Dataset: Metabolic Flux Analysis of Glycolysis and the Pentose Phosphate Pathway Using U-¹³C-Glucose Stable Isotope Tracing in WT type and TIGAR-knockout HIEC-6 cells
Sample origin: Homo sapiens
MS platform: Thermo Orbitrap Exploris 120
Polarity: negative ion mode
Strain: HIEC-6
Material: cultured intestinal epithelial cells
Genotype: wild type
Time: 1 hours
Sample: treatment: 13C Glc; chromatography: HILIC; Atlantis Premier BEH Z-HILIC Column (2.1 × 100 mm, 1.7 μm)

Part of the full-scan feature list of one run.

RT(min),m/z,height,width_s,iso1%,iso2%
1.60,336.974,2.6e5,2,-,-
1.60,151.914,2.6e5,2,-,-
1.60,541.817,2.3e5,3,-,-
1.60,773.757,2.0e5,2,-,-
1.60,642.768,1.9e5,2,-,-
1.60,603.802,1.8e5,3,-,-
1.60,741.810,1.7e5,3,-,-
1.60,486.876,6.3e5,3,-,-
1.60,557.790,1.9e5,3,-,-
1.60,323.813,1.7e5,3,-,-
1.60,237.839,1.7e5,4,-,-
1.61,235.844,4.0e5,2,-,-
1.61,284.268,1.6e5,2,-,-
1.62,241.923,2.1e5,4,-,-
1.62,120.032,1.9e5,14,-,-
1.63,171.885,1.7e6,2,-,-
1.63,223.028,1.5e6,19,-,-
1.63,173.882,6.1e5,2,-,-
1.63,125.892,4.4e5,1,-,-
1.63,219.875,4.2e5,2,-,-
1.63,216.880,4.1e5,2,-,-
1.63,218.876,1.9e5,2,-,-
1.63,144.866,4.4e5,1,-,-
1.63,190.859,3.2e5,2,-,-
1.63,192.856,2.0e5,1,-,-
1.64,134.895,1.7e6,9,-,-
1.64,136.892,5.5e5,2,-,-
1.64,135.895,2.1e5,11,-,-
1.65,85.029,2.1e5,1,-,-
1.65,119.947,2.7e5,8,-,-
1.66,165.837,1.6e5,3,-,-
1.66,129.019,2.2e5,2,-,-
1.66,154.947,1.9e5,4,-,-
1.67,85.029,3.5e5,3,-,-
1.67,114.934,3.2e5,8,-,-
1.67,201.025,2.7e5,8,-,-
1.67,85.004,2.1e5,8,-,-
1.67,118.927,1.8e5,4,-,-
1.67,117.929,6.9e5,3,-,-
1.68,136.892,4.7e5,2,-,-
1.68,271.940,2.6e5,29,-,-
1.69,92.928,1.6e5,3,-,-
1.69,117.929,7.1e5,3,-,-
1.70,190.054,1.9e5,4,9,-
1.71,141.017,1.3e6,6,-,-
1.71,136.892,4.8e5,3,-,-
1.71,178.051,2.8e5,4,-,-
1.72,160.936,8.2e5,1,-,-
1.72,154.947,2.2e5,22,-,-
1.72,118.927,1.8e5,2,-,-
1.73,223.028,1.2e6,33,-,-
1.73,120.032,1.6e5,6,-,-
1.74,229.930,2.8e5,29,-,-
1.75,117.929,6.9e5,4,-,-
1.75,85.004,2.1e5,3,-,-
1.76,118.927,1.7e5,2,-,-
1.77,119.947,1.9e5,8,-,-
1.78,143.991,2.1e5,8,-,-
1.79,85.004,3.0e5,1,-,-
1.79,134.895,1.0e6,6,-,-
1.79,136.892,3.0e5,1,-,-
1.80,151.026,9.0e5,3,6,-
1.80,250.951,1.6e5,3,-,-
1.80,160.936,9.4e5,3,-,-
1.81,117.929,6.4e5,4,-,-
1.83,186.114,3.2e5,2,-,-
1.84,168.989,3.4e5,24,-,-
1.84,114.949,2.3e5,28,-,-
1.84,158.939,1.3e6,17,-,-
1.85,186.114,3.8e5,2,12,-
1.86,85.004,2.5e5,4,-,-
1.88,142.925,4.5e5,7,-,-
1.88,120.032,1.5e5,5,-,-
1.89,159.939,4.7e5,16,-,-
1.89,211.929,2.7e5,29,-,-
1.89,146.966,2.5e5,15,-,-
1.89,136.892,2.4e5,2,-,-
1.89,168.836,2.1e5,10,-,-
1.89,218.958,2.0e5,37,-,-
1.89,192.044,1.9e5,4,-,-
1.90,191.984,4.4e5,22,-,-
1.90,142.925,4.9e5,2,-,-
1.91,159.939,5.3e5,1,-,-
1.92,190.986,1.6e5,22,-,-
1.92,236.971,8.8e5,43,-,-
1.93,85.004,2.7e5,3,-,-
1.93,159.939,6.0e5,1,-,-
1.93,142.925,5.1e5,1,-,-
1.95,134.895,6.3e5,2,-,-
1.95,117.929,4.9e5,3,-,-
1.95,267.073,9.8e5,4,11,-
1.96,159.939,6.2e5,2,-,-
1.96,120.032,1.6e5,7,-,-
1.96,217.003,9.1e5,17,-,-
1.97,142.925,6.4e5,2,-,-
1.99,217.003,9.1e5,3,-,-
1.99,201.025,4.7e5,24,-,-
2.00,143.991,1.9e5,4,-,-
2.00,141.929,1.6e5,9,-,-
2.00,134.895,5.6e5,6,-,-
2.01,141.017,1.6e6,30,-,-
2.01,158.939,1.2e6,3,-,-
2.01,117.929,4.8e5,5,-,-
2.02,142.925,7.2e5,3,-,-
2.03,142.925,7.4e5,1,-,-
2.03,159.939,7.2e5,4,-,-
2.03,170.833,3.6e5,3,-,-
2.03,85.004,2.7e5,3,-,-
2.03,163.840,2.3e5,10,-,-
2.03,481.983,1.7e5,20,-,-
2.04,317.977,1.8e5,26,-,-
2.05,116.972,3.8e5,14,-,-
2.06,182.013,1.9e5,3,-,-
2.06,168.836,2.6e5,5,-,-
2.07,163.840,2.3e5,2,-,-
2.07,217.003,9.6e5,46,-,-
2.09,170.834,3.8e5,1,-,-
2.09,85.004,2.9e5,1,-,-
2.09,120.032,1.7e5,2,-,-
2.10,134.895,7.9e5,2,-,-
2.11,159.939,9.3e5,4,-,-
2.11,170.833,5.1e5,5,-,-
2.11,163.840,2.6e5,3,-,-
2.12,117.929,5.3e5,2,-,-
2.12,204.942,2.1e5,18,-,-
2.12,142.925,1.0e6,5,-,-
2.12,237.916,2.1e5,15,-,-
2.13,221.113,5.3e5,3,7,-
2.13,281.010,2.0e5,5,-,-
2.13,316.890,1.6e5,8,-,-
2.13,159.939,1.1e6,6,3,-
2.13,134.895,1.0e6,2,-,-
2.13,85.004,3.4e5,7,-,-
2.13,348.986,2.1e5,6,18,-
2.13,433.136,1.6e5,3,30,-
2.14,100.934,3.1e5,3,-,-
2.14,114.934,2.8e5,23,-,-
2.14,292.943,1.6e6,4,-,-
2.14,246.075,1.5e6,5,14,-
2.14,165.075,1.4e6,4,5,-
2.14,351.133,1.3e6,3,20,3
2.14,341.031,1.0e6,6,18,-
2.14,294.940,9.6e5,4,11,20
2.14,280.013,6.1e5,5,-,-
2.14,249.049,4.6e5,4,-,-
2.14,222.030,4.4e5,4,12,-
2.14,319.962,3.0e5,4,12,33
2.14,72.009,2.8e5,3,-,-
2.14,115.921,2.8e5,4,-,-
2.14,551.147,2.7e5,3,28,-
2.14,322.061,2.5e5,5,15,-
2.14,385.070,2.2e5,4,-,-
2.14,527.095,2.0e5,4,-,-
2.14,633.150,1.6e5,3,42,-
2.14,297.939,1.5e5,4,-,-
2.15,134.895,1.1e6,3,-,-
2.15,446.089,9.6e5,4,19,6
2.15,422.045,7.9e5,3,16,33
2.15,340.034,4.9e5,6,13,37
2.15,299.021,3.0e5,5,12,-
2.15,282.008,2.3e5,5,-,-
2.15,103.040,1.8e5,5,-,-
2.15,118.927,1.6e5,15,-,-
2.15,445.092,4.2e5,4,-,-
2.15,299.936,1.8e5,4,-,-
2.16,115.040,5.0e5,3,6,-
2.16,528.092,2.6e5,4,25,-
2.16,141.929,2.6e5,19,-,-
2.16,316.987,2.5e5,6,21,38
2.16,293.946,1.8e5,4,-,-
2.16,243.160,1.6e5,5,15,-
2.16,238.913,7.4e5,33,-,-
2.16,117.929,5.8e5,8,-,-
2.16,136.892,3.5e5,1,-,-
2.17,161.936,4.3e5,18,15,-
2.17,136.892,3.6e5,9,-,-
2.17,114.949,3.1e5,10,-,-
2.18,175.018,1.8e5,5,-,-
2.19,142.925,7.7e5,2,-,-
2.19,304.979,3.8e5,10,-,-
2.21,170.833,6.5e5,3,-,-
2.21,165.837,3.3e5,4,-,-
2.21,144.866,1.6e5,4,-,-
2.22,191.984,4.4e5,5,6,-
2.22,290.068,1.5e5,3,-,-
2.23,159.939,8.5e5,1,-,-
2.24,298.130,2.3e5,13,-,-
2.24,317.148,2.3e5,4,20,-
2.24,293.043,2.2e5,5,-,-
2.24,412.105,1.8e5,4,-,-
2.25,142.925,6.5e5,3,-,-
2.25,253.145,2.5e5,7,16,-
2.25,243.062,6.1e5,3,-,-
2.25,146.966,2.3e5,9,-,-
2.25,272.099,2.1e5,5,-,-
2.25,153.031,2.0e5,3,-,-
2.26,168.989,3.0e5,13,-,-
2.26,353.078,2.4e5,4,-,-
2.26,215.065,4.0e5,4,8,-
2.26,299.138,1.6e5,3,-,-
2.26,531.197,3.0e5,3,24,10
2.26,265.148,2.7e5,5,16,-
2.26,222.982,2.6e5,5,-,-
2.26,379.118,2.4e5,4,-,-
2.26,459.126,2.3e5,4,-,-
2.26,448.196,2.3e5,3,-,-
2.26,262.953,1.9e5,3,-,-
2.26,118.927,1.8e5,4,-,-
2.26,541.129,1.6e5,5,-,-
2.27,258.958,1.7e6,4,7,64
2.27,212.090,1.6e6,3,10,-
2.27,354.076,1.5e6,3,11,29
2.27,449.194,7.8e5,2,16,-
2.27,209.155,5.8e5,5,-,-
2.27,246.028,5.3e5,5,13,42
2.27,306.049,5.0e5,6,15,38
2.27,265.037,4.5e5,5,12,-
2.27,460.123,3.8e5,4,-,-
2.27,288.077,3.4e5,5,11,-
2.27,203.087,3.1e5,5,-,-
2.27,530.199,2.2e5,3,-,-
2.27,377.123,6.5e5,4,-,-
2.27,317.102,4.8e5,3,12,36
2.27,100.934,4.0e5,4,-,-
2.27,285.977,3.5e5,3,-,-
2.27,188.046,3.5e5,5,-,-
2.27,115.921,3.2e5,3,-,-
2.27,293.175,2.1e5,5,24,-
2.27,613.200,1.7e5,3,52,-
2.27,365.167,1.6e5,3,16,-
2.27,201.071,1.6e5,5,-,-
2.28,307.047,1.3e6,6,-,-
2.28,191.984,4.0e5,2,-,-
2.28,283.003,3.9e5,5,-,-
2.28,240.992,2.1e5,4,-,-
2.29,120.032,2.0e5,28,-,-
2.29,542.126,1.8e5,5,-,-
2.30,247.026,2.4e5,5,-,-
2.30,141.017,1.3e6,1,-,-
2.31,159.939,8.8e5,4,3,-
2.31,142.925,7.0e5,4,-,-
2.31,136.892,2.9e5,1,-,-
2.32,163.840,3.2e5,4,-,-
2.32,190.986,1.7e5,23,-,-
2.34,201.025,4.6e5,15,-,-
2.34,117.929,4.6e5,2,-,-
2.34,191.984,4.2e5,10,-,-
2.34,317.977,1.7e5,8,-,-
2.35,136.892,3.2e5,4,-,-
2.35,161.936,2.1e5,2,-,-
2.35,174.829,1.6e5,10,-,-
2.36,142.925,5.6e5,3,-,-
2.36,211.929,2.7e5,8,-,-
2.37,141.017,1.6e6,4,-,-
2.37,242.078,2.3e5,3,11,-
2.38,163.840,4.6e5,3,-,-
2.38,216.854,2.0e5,10,-,-
2.39,165.837,4.5e5,2,-,-
2.39,163.840,4.5e5,7,-,-
2.39,166.018,3.7e5,1,-,-
2.40,141.017,1.4e6,5,-,-
2.40,170.833,7.2e5,2,-,-
2.41,248.951,1.8e5,8,-,-
2.41,168.836,4.8e5,10,-,-
2.41,85.004,3.5e5,13,-,-
2.41,214.016,2.5e5,9,-,-
2.41,167.834,1.6e5,9,-,-
2.42,166.018,1.1e6,2,5,14
2.42,132.012,5.9e5,2,-,-
2.42,142.925,5.0e5,2,-,-
2.42,114.949,2.9e5,18,-,-
2.43,216.990,1.8e5,7,-,-
2.43,287.014,1.6e5,5,-,-
2.44,159.939,6.8e5,5,-,-
2.44,262.880,3.3e5,7,-,-
2.44,164.072,1.5e5,11,-,-
2.44,224.907,7.8e5,6,-,-
2.45,380.046,4.3e5,3,15,-
2.45,260.883,4.2e5,7,-,-
2.45,285.089,3.9e5,3,12,-
2.45,265.037,3.2e5,5,13,-
2.45,320.025,2.3e5,3,-,-
2.45,460.123,2.0e5,4,-,-
2.45,212.090,9.5e5,5,-,-
2.45,307.047,9.0e5,5,11,-
2.45,132.012,7.8e5,2,6,-
2.45,125.875,3.2e5,6,-,-
2.45,306.049,3.1e5,5,15,38
2.45,377.123,2.9e5,4,-,-
2.45,226.904,2.9e5,6,-,-
2.45,114.934,2.8e5,14,-,-
2.45,317.102,2.8e5,3,14,36
2.45,288.077,2.1e5,4,-,-
2.45,357.926,2.0e5,4,-,-
2.45,378.121,1.4e6,3,16,-
2.45,354.076,7.6e5,3,13,37
2.45,283.164,7.3e5,3,14,-
2.45,239.070,5.7e5,3,6,7
2.45,356.001,5.3e5,3,8,36
2.45,283.003,3.3e5,5,-,-
2.45,222.982,2.8e5,4,10,32
2.45,449.194,2.7e5,2,19,-
2.45,188.046,2.3e5,5,-,-
2.45,285.977,2.1e5,4,-,-
2.46,258.958,1.5e6,4,6,64
2.46,246.028,4.3e5,4,9,41
2.46,94.981,3.5e5,3,-,-
2.46,247.026,2.6e5,5,-,-
2.46,451.118,2.2e5,3,-,-
2.46,293.175,2.0e5,4,-,-
2.46,134.895,1.5e6,17,-,-
2.46,117.929,6.4e5,9,-,-
2.46,157.037,5.5e5,2,-,-
2.46,171.078,5.2e5,5,11,-
2.46,100.934,4.4e5,4,-,-
2.46,115.921,3.2e5,4,-,-
2.47,253.145,2.0e5,6,-,-
2.47,344.051,1.9e5,2,-,-
2.47,356.159,1.7e5,3,23,-
2.47,316.890,1.7e5,7,-,-
2.47,261.041,1.5e5,4,-,-
2.48,142.925,5.0e5,2,-,-
2.48,136.892,4.5e5,4,-,-
2.48,249.055,1.6e5,7,-,-
2.48,195.906,3.1e5,18,-,-
2.48,225.065,2.4e5,4,-,-
2.48,135.895,1.9e5,13,-,-
2.48,331.954,1.7e5,3,-,-
2.49,168.989,2.7e5,4,-,-
2.49,285.085,2.5e5,4,16,-
2.49,85.004,3.2e5,5,-,-
2.50,163.840,4.9e5,2,-,-
2.51,170.833,9.2e5,8,6,50
2.51,165.837,5.0e5,8,-,-
2.51,136.892,4.5e5,2,-,-
2.52,168.836,5.6e5,5,-,-
2.52,85.004,3.8e5,2,-,-
2.52,146.966,1.6e5,10,-,-
2.52,304.979,3.1e5,4,-,-
2.52,174.829,1.9e5,4,-,-
2.54,146.046,2.4e5,1,-,-
2.54,256.059,2.7e5,3,11,40
2.54,147.068,2.2e5,1,-,-
2.55,281.108,6.4e5,2,12,3
2.55,171.078,5.1e5,3,-,-
2.55,215.067,4.4e5,3,-,-
2.55,146.046,3.7e5,2,7,-
2.55,102.020,2.3e5,2,-,-
2.55,154.947,1.7e5,18,-,-
2.56,289.131,1.1e6,2,16,-
2.56,100.934,8.3e5,3,-,-
2.56,251.097,7.1e5,2,15,4
2.56,263.097,4.8e5,2,15,6
2.56,233.087,4.8e5,2,12,-
2.56,147.068,2.8e5,1,9,-
2.56,217.109,2.4e5,2,13,-
2.56,257.104,1.9e5,2,-,-
2.56,153.067,7.3e5,2,8,-
2.56,115.921,4.0e5,2,-,-
2.57,122.976,1.7e5,6,-,-
2.57,209.024,4.9e5,3,6,5
2.57,168.989,2.2e5,3,-,-
2.58,357.062,4.1e5,7,19,-
2.58,170.833,3.6e5,1,-,-
2.59,141.017,1.6e6,9,-,-
2.59,163.840,1.6e5,1,-,-
2.59,165.837,3.9e5,1,-,-
2.59,304.979,2.7e5,12,-,-
2.59,481.983,1.6e5,15,-,-
2.60,136.892,4.0e5,3,-,-
2.61,160.935,1.3e6,7,-,-
2.61,168.836,6.2e5,3,-,-
2.61,210.931,1.6e5,15,-,-
2.61,316.979,1.6e5,15,-,-
2.62,163.840,4.8e5,2,-,-
2.62,172.830,5.0e5,12,-,-
2.62,165.837,4.9e5,4,-,-
2.62,116.035,2.4e5,5,-,-
2.63,120.032,1.7e5,26,-,-
2.63,163.840,5.1e5,2,-,-
2.63,191.984,5.0e5,21,-,-
2.63,114.934,2.6e5,24,-,-
2.64,211.929,3.4e5,17,-,-
2.64,190.986,2.1e5,12,-,-
2.65,141.017,1.6e6,6,-,-
2.65,170.833,9.9e5,6,-,-
2.65,282.084,4.2e5,3,12,-
2.66,130.087,6.9e5,2,-,-
2.66,117.929,4.9e5,1,-,-
2.67,201.026,5.2e5,18,-,-
2.67,142.925,3.3e5,4,-,-
2.68,160.936,1.3e6,2,-,-
2.68,148.044,1.1e6,2,4,-
2.68,151.061,2.2e5,6,-,-
2.68,206.002,2.1e5,4,-,-
2.68,128.035,1.8e5,7,-,-
2.69,134.895,1.7e6,12,-,-
2.69,230.047,5.8e5,4,-,-
2.69,215.023,4.0e5,3,5,6
2.69,238.913,3.1e5,12,-,-
